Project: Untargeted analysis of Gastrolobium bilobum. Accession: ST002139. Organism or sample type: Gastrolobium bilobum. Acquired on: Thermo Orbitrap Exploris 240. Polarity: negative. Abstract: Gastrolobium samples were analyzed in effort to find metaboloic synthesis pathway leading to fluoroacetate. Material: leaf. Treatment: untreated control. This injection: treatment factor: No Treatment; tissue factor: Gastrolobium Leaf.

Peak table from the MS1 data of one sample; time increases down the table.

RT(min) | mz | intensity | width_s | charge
0.18 | 460.3032 | 4.1e5 | 1 | 1
0.18 | 195.1026 | 2.5e5 | 1 | -
0.18 | 420.2887 | 2.4e5 | 2 | -
0.18 | 325.1660 | 2.3e5 | 1 | -
0.18 | 179.0461 | 1.6e5 | 1 | -
0.18 | 152.0353 | 1.4e5 | 1 | -
0.18 | 165.0191 | 1.1e5 | 2 | -
0.18 | 439.3065 | 1.1e5 | 1 | -
0.18 | 230.0281 | 8.4e4 | 1 | -
0.18 | 458.2881 | 8.4e4 | 1 | -
0.18 | 432.2715 | 8.3e4 | 1 | -
0.18 | 338.1359 | 7.0e4 | 1 | -
0.18 | 354.1306 | 6.8e4 | 1 | -
0.18 | 353.0853 | 6.1e4 | 1 | -
0.18 | 366.3013 | 5.6e4 | 1 | -
0.18 | 399.2507 | 5.4e4 | 1 | -
0.18 | 115.0037 | 5.2e4 | 2 | -
0.18 | 418.2732 | 4.7e5 | 1 | 1
0.18 | 403.2811 | 2.0e5 | 1 | -
0.18 | 280.1192 | 1.8e5 | 1 | -
0.18 | 232.0979 | 1.6e5 | 1 | -
0.18 | 302.0883 | 1.3e5 | 1 | -
0.18 | 376.2627 | 1.1e5 | 1 | -
0.18 | 395.1753 | 9.8e4 | 1 | -
0.18 | 422.2861 | 9.6e4 | 2 | -
0.18 | 399.1843 | 9.4e4 | 1 | -
0.18 | 387.2871 | 7.0e4 | 1 | -
0.18 | 249.9423 | 6.2e4 | 4 | -
0.18 | 371.2807 | 5.7e4 | 1 | -
0.18 | 185.9474 | 5.6e4 | 3 | -
0.18 | 429.2967 | 5.6e5 | 1 | 1
0.18 | 165.0305 | 5.5e5 | 1 | -
0.18 | 138.0197 | 4.8e5 | 1 | -
0.18 | 297.2072 | 3.8e5 | 1 | 1
0.18 | 384.2148 | 2.3e5 | 1 | 1
0.18 | 281.1395 | 1.7e5 | 1 | -
0.18 | 220.0979 | 1.2e5 | 1 | -
0.18 | 444.2969 | 1.2e5 | 1 | -
0.18 | 210.0773 | 8.2e4 | 1 | -
0.18 | 385.2350 | 8.1e4 | 1 | -
0.18 | 411.3482 | 7.6e4 | 1 | -
0.18 | 231.9164 | 7.1e4 | 1 | -
0.18 | 455.2638 | 6.1e4 | 1 | -
0.18 | 155.0714 | 5.3e4 | 3 | -
0.18 | 385.2959 | 4.6e5 | 1 | -
0.18 | 473.2828 | 4.4e5 | 1 | 1
0.18 | 311.1502 | 4.3e5 | 1 | 1
0.18 | 421.1419 | 4.0e5 | 1 | 1
0.18 | 269.1758 | 3.2e5 | 1 | -
0.18 | 501.2690 | 2.8e5 | 1 | 1
0.18 | 341.1608 | 2.1e5 | 1 | -
0.18 | 327.1815 | 1.6e5 | 1 | -
0.18 | 353.1609 | 1.5e5 | 1 | -
0.18 | 281.1760 | 1.4e5 | 1 | -
0.18 | 453.3585 | 1.3e5 | 1 | -
0.18 | 343.2491 | 1.3e5 | 1 | -
0.18 | 371.1530 | 1.3e5 | 1 | -
0.18 | 297.1706 | 1.2e5 | 2 | -
0.18 | 518.2588 | 8.3e4 | 1 | -
0.18 | 380.2809 | 7.8e4 | 1 | -
0.18 | 187.0976 | 7.4e4 | 4 | -
0.18 | 323.1501 | 6.9e4 | 3 | -
0.18 | 225.0769 | 5.6e4 | 2 | -
0.18 | 182.0460 | 5.4e4 | 1 | -
0.18 | 369.3012 | 5.2e4 | 2 | -
0.18 | 426.2866 | 5.1e4 | 1 | -
0.18 | 430.2271 | 4.5e5 | 1 | 1
0.18 | 240.1606 | 3.9e5 | 1 | 1
0.18 | 425.3273 | 3.4e5 | 1 | 1
0.18 | 255.1602 | 3.3e5 | 1 | -
0.18 | 309.2073 | 2.6e5 | 1 | -
0.18 | 403.2081 | 2.4e5 | 1 | -
0.18 | 325.2021 | 2.2e5 | 1 | -
0.18 | 313.1813 | 1.6e5 | 1 | -
0.18 | 329.2336 | 1.5e5 | 1 | -
0.18 | 285.2438 | 1.5e5 | 1 | -
0.18 | 417.2611 | 1.4e5 | 1 | -
0.18 | 400.2707 | 1.4e5 | 1 | -
0.18 | 377.2295 | 1.4e5 | 1 | -
0.18 | 394.2196 | 1.3e5 | 1 | -
0.18 | 311.1863 | 1.2e5 | 2 | -
0.18 | 401.2300 | 1.1e5 | 1 | -
0.18 | 341.1757 | 1.1e5 | 1 | -
0.18 | 435.2387 | 1.0e5 | 1 | -
0.18 | 267.1603 | 9.6e4 | 1 | -
0.18 | 434.2145 | 9.6e4 | 1 | -
0.18 | 169.0506 | 9.5e4 | 1 | -
0.18 | 442.2814 | 9.2e4 | 1 | -
0.18 | 405.2053 | 7.6e4 | 1 | -
0.18 | 285.1170 | 6.9e4 | 1 | -
0.18 | 315.2178 | 6.7e4 | 1 | -
0.18 | 333.2078 | 6.6e4 | 2 | -
0.18 | 143.9521 | 6.4e4 | 1 | -
0.18 | 303.1451 | 6.0e4 | 2 | -
0.18 | 327.1454 | 5.8e4 | 2 | -
0.18 | 217.0354 | 5.7e4 | 1 | -
0.18 | 399.2754 | 5.7e4 | 2 | -
0.18 | 310.1745 | 5.5e4 | 1 | -
0.18 | 369.1925 | 5.5e4 | 1 | -
0.18 | 353.2333 | 5.3e4 | 1 | -
0.18 | 355.2125 | 5.3e4 | 1 | -
0.18 | 332.2081 | 5.3e4 | 1 | -
0.19 | 179.0098 | 4.2e5 | 1 | -
0.19 | 432.3332 | 4.1e5 | 1 | -
0.19 | 416.3382 | 3.9e5 | 1 | 1
0.19 | 299.1500 | 3.4e5 | 1 | 1
0.19 | 449.3241 | 3.4e5 | 1 | -
0.19 | 476.2978 | 3.4e5 | 1 | 1
0.19 | 241.1445 | 3.1e5 | 1 | 1
0.19 | 418.2199 | 2.7e5 | 1 | -
0.19 | 121.0295 | 2.6e5 | 1 | -
0.19 | 499.1717 | 1.5e5 | 1 | -
0.19 | 257.2122 | 1.4e5 | 1 | -
0.19 | 401.2659 | 1.3e5 | 1 | -
0.19 | 406.3093 | 1.2e5 | 1 | -
0.19 | 257.1395 | 1.1e5 | 1 | -
0.19 | 400.1976 | 1.1e5 | 0 | -
0.19 | 422.3042 | 1.0e5 | 1 | -
0.19 | 283.1553 | 9.4e4 | 1 | -
0.19 | 371.2442 | 9.3e4 | 1 | -
0.19 | 197.0205 | 9.2e4 | 1 | -
0.19 | 449.2793 | 9.1e4 | 1 | -
0.19 | 443.2772 | 9.0e4 | 2 | -
0.19 | 301.2024 | 8.8e4 | 1 | -
0.19 | 369.2648 | 7.1e4 | 1 | -
0.19 | 357.2285 | 6.9e4 | 1 | -
0.19 | 297.1346 | 6.6e4 | 1 | -
0.19 | 349.8671 | 6.6e4 | 1 | -
0.19 | 364.1189 | 6.3e4 | 1 | -
0.19 | 411.3115 | 5.6e4 | 1 | -
0.19 | 335.1848 | 5.5e4 | 2 | -
0.19 | 446.3125 | 4.9e5 | 1 | -
0.19 | 337.1733 | 4.9e5 | 1 | 1
0.19 | 320.1828 | 4.8e5 | 1 | 1
0.19 | 274.1773 | 4.5e5 | 1 | -
0.19 | 165.0557 | 4.1e5 | 1 | -
0.19 | 433.3278 | 3.7e5 | 1 | 1
0.19 | 209.1547 | 2.9e5 | 1 | -
0.19 | 254.1397 | 2.8e5 | 1 | -
0.19 | 200.1042 | 2.2e5 | 1 | -
0.19 | 427.3431 | 2.2e5 | 1 | 1
0.19 | 436.2836 | 1.8e5 | 1 | 1
0.19 | 327.1605 | 1.8e5 | 1 | -
0.19 | 310.1543 | 1.4e5 | 1 | -
0.19 | 259.1188 | 1.1e5 | 1 | -
0.19 | 199.0612 | 9.6e4 | 2 | -
0.19 | 241.0391 | 9.5e4 | 1 | -
0.19 | 447.1663 | 9.4e4 | 1 | -
0.19 | 376.2338 | 6.6e4 | 1 | -
0.19 | 245.0667 | 6.3e4 | 1 | -
0.19 | 355.2491 | 6.3e4 | 2 | -
0.19 | 355.2857 | 6.0e4 | 1 | -
0.19 | 101.0244 | 4.9e4 | 1 | -
0.19 | 336.8589 | 4.8e4 | 1 | -
0.19 | 99.0200 | 2.4e5 | 1 | -
0.19 | 356.1713 | 1.6e5 | 1 | -
0.19 | 310.2389 | 1.2e5 | 1 | -
0.19 | 176.0353 | 6.4e4 | 1 | -
0.19 | 315.1454 | 5.6e4 | 3 | -
0.19 | 316.1401 | 5.3e4 | 1 | -
0.19 | 229.1810 | 1.3e5 | 1 | -
0.19 | 231.0510 | 8.6e4 | 1 | -
0.19 | 270.1711 | 7.5e4 | 1 | -
0.19 | 475.1976 | 7.1e4 | 1 | -
0.19 | 227.0538 | 7.0e4 | 1 | -
0.19 | 317.1351 | 6.4e4 | 1 | -
0.19 | 479.2979 | 6.2e4 | 2 | -
0.19 | 485.1959 | 5.1e4 | 1 | -
0.20 | 321.2107 | 2.1e5 | 1 | -
0.20 | 453.2591 | 2.0e5 | 1 | -
0.20 | 327.2542 | 1.8e5 | 1 | -
0.20 | 466.1722 | 1.6e5 | 1 | -
0.20 | 483.1621 | 1.2e5 | 1 | -
0.20 | 439.1909 | 9.7e4 | 1 | -
0.20 | 296.2232 | 8.4e4 | 1 | -
0.20 | 262.1448 | 7.2e4 | 1 | -
0.20 | 325.1408 | 5.1e4 | 1 | -
0.20 | 331.1876 | 4.3e5 | 1 | 1
0.20 | 307.1950 | 3.1e5 | 2 | 1
0.20 | 227.1289 | 2.4e5 | 2 | -
0.20 | 186.9199 | 2.4e5 | 1 | -
0.20 | 284.1141 | 1.5e5 | 1 | -
0.20 | 333.1669 | 1.4e5 | 1 | -
0.20 | 475.0710 | 1.4e5 | 1 | -
0.20 | 303.1561 | 1.3e5 | 1 | -
0.20 | 473.0733 | 1.2e5 | 1 | -
0.20 | 407.2079 | 1.2e5 | 1 | -
0.20 | 477.2819 | 1.0e5 | 1 | 1
0.20 | 435.2715 | 1.0e5 | 2 | -
0.20 | 304.1686 | 9.9e4 | 1 | -
0.20 | 301.1043 | 9.5e4 | 1 | -
0.20 | 320.1463 | 8.6e4 | 1 | -
0.20 | 236.0678 | 7.9e4 | 1 | -
0.20 | 382.1851 | 7.2e4 | 1 | -
0.20 | 345.2033 | 6.3e4 | 1 | -
0.20 | 259.1550 | 4.8e4 | 2 | -
0.20 | 183.0663 | 4.7e4 | 2 | -
0.20 | 483.1026 | 5.2e5 | 1 | 1
0.20 | 249.1496 | 3.9e5 | 1 | -
0.20 | 183.0047 | 3.6e5 | 1 | -
0.20 | 135.9710 | 3.1e5 | 1 | -
0.20 | 500.0923 | 2.9e5 | 1 | 1
0.20 | 351.2206 | 2.0e5 | 1 | -
0.20 | 302.1974 | 4.9e4 | 1 | -
0.20 | 337.2055 | 3.4e5 | 1 | 1
0.20 | 279.0946 | 3.4e5 | 1 | -
0.20 | 216.0989 | 2.9e5 | 1 | -
0.20 | 495.2565 | 2.0e5 | 1 | 1
0.20 | 239.0561 | 1.5e5 | 1 | -
0.20 | 51.0315 | 1.2e5 | 1 | -
0.20 | 420.2355 | 1.2e5 | 1 | -
0.20 | 207.0776 | 1.1e5 | 1 | -
0.20 | 282.2076 | 9.1e4 | 1 | -
0.20 | 458.2722 | 7.1e4 | 1 | -
0.20 | 319.1878 | 6.2e4 | 2 | -
0.20 | 362.2184 | 5.5e4 | 1 | -
0.20 | 527.2673 | 5.0e4 | 1 | -
0.21 | 314.0130 | 4.6e5 | 1 | 1
0.21 | 117.0193 | 1.9e5 | 1 | -
0.21 | 323.1895 | 1.5e5 | 1 | -
0.21 | 153.0194 | 1.0e5 | 1 | -
0.21 | 393.1965 | 7.3e4 | 1 | -
0.21 | 270.0732 | 6.6e4 | 1 | -
0.21 | 319.1516 | 5.9e4 | 1 | -
0.21 | 321.1677 | 5.8e4 | 1 | -
0.21 | 173.0092 | 3.5e5 | 1 | -
0.21 | 235.9967 | 3.3e5 | 1 | -
0.21 | 279.1636 | 3.0e5 | 1 | -
0.21 | 200.0200 | 2.7e5 | 1 | -
0.21 | 57.9757 | 2.0e5 | 1 | -
0.21 | 225.1133 | 1.8e5 | 2 | -
0.21 | 259.0033 | 1.5e5 | 1 | -
0.21 | 345.1319 | 1.2e5 | 1 | -
0.21 | 237.9938 | 1.2e5 | 1 | -
0.21 | 378.2499 | 1.1e5 | 1 | -
0.21 | 291.1603 | 9.9e4 | 1 | -
0.21 | 377.0701 | 9.4e4 | 1 | -
0.21 | 478.1724 | 9.3e4 | 1 | -
0.21 | 399.1478 | 6.7e4 | 1 | -
0.21 | 157.8719 | 6.6e4 | 1 | -
0.21 | 72.9931 | 6.5e4 | 1 | -
0.21 | 136.8917 | 6.3e4 | 3 | -
0.21 | 145.0619 | 4.8e4 | 1 | -
0.21 | 299.1865 | 3.9e5 | 1 | 1
0.21 | 225.0169 | 3.5e5 | 1 | -
0.21 | 158.9250 | 2.5e5 | 1 | -
0.21 | 395.2471 | 1.6e5 | 1 | -
0.21 | 155.8742 | 1.2e5 | 1 | -
0.21 | 332.0221 | 1.1e5 | 1 | -
0.21 | 307.1888 | 8.6e4 | 1 | -
0.21 | 385.1323 | 6.9e4 | 1 | -
0.21 | 255.1795 | 5.4e4 | 1 | -
0.21 | 315.2542 | 4.3e5 | 2 | 1
0.21 | 381.2317 | 2.4e5 | 1 | 1
0.21 | 418.2198 | 2.1e5 | 1 | 1
0.21 | 213.1132 | 1.2e5 | 1 | -
0.21 | 409.2526 | 9.4e4 | 1 | -
0.21 | 371.2441 | 7.4e4 | 1 | -
0.21 | 157.0507 | 5.8e4 | 1 | -
0.21 | 334.1872 | 5.7e4 | 1 | -
0.21 | 354.1142 | 5.4e4 | 1 | -
0.21 | 417.2608 | 5.4e4 | 1 | -
0.21 | 391.2005 | 5.3e4 | 1 | -
0.22 | 472.2487 | 3.2e5 | 1 | 1
0.22 | 465.3021 | 1.1e5 | 1 | -
0.22 | 371.1167 | 1.1e5 | 1 | -
0.22 | 455.2588 | 9.0e4 | 1 | -
0.22 | 290.1247 | 6.2e4 | 1 | -
0.22 | 380.1563 | 5.1e4 | 1 | -
0.22 | 329.2335 | 4.6e5 | 1 | 1
0.22 | 211.0613 | 2.4e5 | 1 | -
0.22 | 364.1616 | 2.0e5 | 1 | -
0.22 | 270.2075 | 1.8e5 | 1 | 1
0.22 | 308.1212 | 1.4e5 | 1 | -
0.22 | 367.2165 | 1.2e5 | 1 | -
0.22 | 293.1745 | 1.1e5 | 1 | -
0.22 | 405.1963 | 1.0e5 | 1 | -
0.22 | 182.0095 | 9.0e4 | 1 | -
0.22 | 499.3276 | 8.9e4 | 1 | -
0.22 | 146.9660 | 4.1e5 | 2 | -
0.22 | 199.0976 | 1.6e5 | 2 | -
0.22 | 238.0721 | 1.3e5 | 1 | -
0.22 | 201.1497 | 1.2e5 | 1 | -
0.22 | 439.2734 | 9.6e4 | 1 | -
0.22 | 357.2284 | 8.9e4 | 1 | -
0.22 | 441.3224 | 7.5e4 | 1 | -
0.22 | 317.1723 | 6.2e4 | 2 | -
0.22 | 343.2134 | 3.3e5 | 1 | 1
0.22 | 353.2004 | 2.5e5 | 1 | -
0.22 | 349.2095 | 2.0e5 | 1 | -
0.22 | 141.0921 | 1.9e5 | 1 | -
0.22 | 115.0149 | 1.7e5 | 1 | -
0.22 | 134.8946 | 1.5e5 | 3 | -
0.22 | 366.1995 | 1.3e5 | 1 | -
0.22 | 279.1575 | 1.2e5 | 1 | -
0.22 | 427.3064 | 1.0e5 | 1 | -
0.22 | 357.1009 | 9.6e4 | 1 | -
0.22 | 159.0663 | 8.7e4 | 1 | -
0.22 | 426.1744 | 7.5e4 | 1 | -
0.22 | 213.8798 | 6.2e4 | 3 | -
0.23 | 404.1928 | 5.6e5 | 1 | -
0.23 | 327.2178 | 3.3e5 | 1 | -
0.23 | 317.0667 | 2.8e5 | 1 | 1
0.23 | 287.2228 | 2.5e5 | 1 | 1
0.23 | 274.0932 | 1.4e5 | 1 | -
0.23 | 256.1918 | 1.4e5 | 1 | -
0.23 | 455.1899 | 1.3e5 | 1 | -
0.23 | 425.2578 | 1.1e5 | 1 | -
0.23 | 413.2907 | 1.0e5 | 1 | -
0.23 | 424.1196 | 9.2e4 | 1 | -
0.23 | 441.1221 | 7.6e4 | 1 | -
0.23 | 363.1795 | 7.5e4 | 1 | -
0.23 | 495.2926 | 5.7e4 | 1 | -
0.23 | 231.1239 | 5.0e4 | 2 | -
0.23 | 231.0875 | 4.8e4 | 2 | -
0.23 | 256.1555 | 4.0e5 | 1 | 1
0.23 | 329.1609 | 3.6e5 | 1 | 1
0.23 | 171.1027 | 2.9e5 | 1 | -
0.23 | 291.1239 | 1.4e5 | 1 | -
0.23 | 297.1344 | 1.4e5 | 1 | -
0.23 | 306.1197 | 1.2e5 | 1 | -
0.23 | 306.1559 | 1.1e5 | 1 | -
0.23 | 392.1564 | 1.0e5 | 1 | -
0.23 | 399.2754 | 9.7e4 | 1 | -
0.23 | 282.1712 | 9.3e4 | 1 | -
0.23 | 474.2343 | 8.6e4 | 1 | -
0.23 | 281.1161 | 7.3e4 | 1 | -
0.23 | 411.2424 | 7.0e4 | 1 | -
0.23 | 183.0663 | 6.8e4 | 3 | -
0.23 | 483.2987 | 6.0e4 | 1 | -
0.23 | 376.1978 | 5.4e4 | 1 | -
0.23 | 221.0820 | 4.9e5 | 1 | 1
0.23 | 313.2022 | 2.8e5 | 1 | -
0.23 | 515.2132 | 1.4e5 | 1 | -
0.23 | 66.0098 | 8.8e4 | 3 | -
0.23 | 469.2833 | 6.6e4 | 1 | -
0.23 | 171.8316 | 6.5e4 | 5 | -
0.23 | 359.0986 | 2.4e5 | 1 | -
0.23 | 315.1814 | 2.2e5 | 1 | -
0.23 | 278.1533 | 2.0e5 | 1 | -
0.23 | 403.1611 | 2.0e5 | 1 | -
0.23 | 397.2262 | 1.7e5 | 1 | -
0.23 | 427.1612 | 1.7e5 | 1 | -
0.23 | 251.1268 | 1.6e5 | 1 | -
0.23 | 231.9922 | 7.8e4 | 1 | -
0.23 | 85.0295 | 7.0e4 | 1 | -
0.24 | 305.1719 | 4.7e5 | 1 | 1
0.24 | 347.0256 | 3.3e5 | 1 | -
0.24 | 299.1864 | 2.6e5 | 1 | 1
0.24 | 327.1808 | 2.1e5 | 2 | -
0.24 | 342.1015 | 1.9e5 | 1 | -
0.24 | 383.0024 | 1.7e5 | 1 | -
0.24 | 272.9345 | 1.3e5 | 1 | -
0.24 | 310.1635 | 1.2e5 | 1 | -
0.24 | 169.8340 | 1.1e5 | 2 | -
0.24 | 240.1605 | 1.1e5 | 2 | -
0.24 | 276.1604 | 9.3e4 | 1 | -
0.24 | 167.0020 | 8.6e4 | 1 | -
0.24 | 306.1346 | 7.6e4 | 1 | -
0.24 | 371.1003 | 6.7e4 | 1 | -
0.24 | 361.0760 | 6.5e4 | 1 | -
0.24 | 263.0408 | 6.2e4 | 1 | -
0.24 | 280.1499 | 6.2e4 | 1 | -
0.24 | 268.0939 | 5.5e4 | 1 | -
0.24 | 313.1655 | 2.8e5 | 1 | -
0.24 | 427.1243 | 1.8e5 | 1 | -
0.24 | 235.0977 | 1.5e5 | 1 | -
0.24 | 303.1599 | 1.3e5 | 1 | -
0.24 | 167.8367 | 1.3e5 | 2 | -
0.24 | 153.8686 | 9.1e4 | 3 | -
0.24 | 159.1027 | 8.4e4 | 1 | -
0.24 | 441.2529 | 5.7e4 | 1 | -
0.24 | 254.1763 | 2.7e5 | 1 | -
0.24 | 253.1083 | 2.1e5 | 1 | -
0.24 | 315.0540 | 1.7e5 | 1 | -
0.24 | 499.2010 | 1.2e5 | 1 | -
0.24 | 323.1824 | 1.0e5 | 1 | -
0.24 | 385.2598 | 8.6e4 | 1 | -
0.24 | 345.0828 | 7.9e4 | 1 | -
0.24 | 207.9186 | 7.8e4 | 3 | -
0.24 | 155.8656 | 6.8e4 | 3 | -
0.24 | 317.1972 | 6.4e4 | 1 | -
0.24 | 353.2156 | 6.3e4 | 1 | -
0.24 | 196.0251 | 5.6e4 | 2 | -
0.24 | 126.9050 | 4.6e5 | 1 | -
0.24 | 300.9216 | 4.4e5 | 1 | -
0.24 | 291.1562 | 3.6e5 | 1 | -
0.24 | 199.8050 | 2.6e5 | 3 | -
0.24 | 285.1708 | 2.2e5 | 1 | 1
0.24 | 290.0882 | 1.8e5 | 1 | -
0.24 | 371.2439 | 1.4e5 | 1 | -
0.24 | 503.2134 | 1.2e5 | 1 | -
0.24 | 259.8161 | 8.8e4 | 1 | -
0.24 | 127.0764 | 8.0e4 | 1 | -
0.24 | 485.1851 | 7.5e4 | 1 | -
0.24 | 409.2227 | 5.8e4 | 1 | -
0.25 | 256.0409 | 5.4e5 | 1 | 1
0.25 | 197.8079 | 5.3e5 | 3 | -
0.25 | 412.1561 | 5.2e5 | 1 | -
0.25 | 195.8109 | 4.7e5 | 3 | -
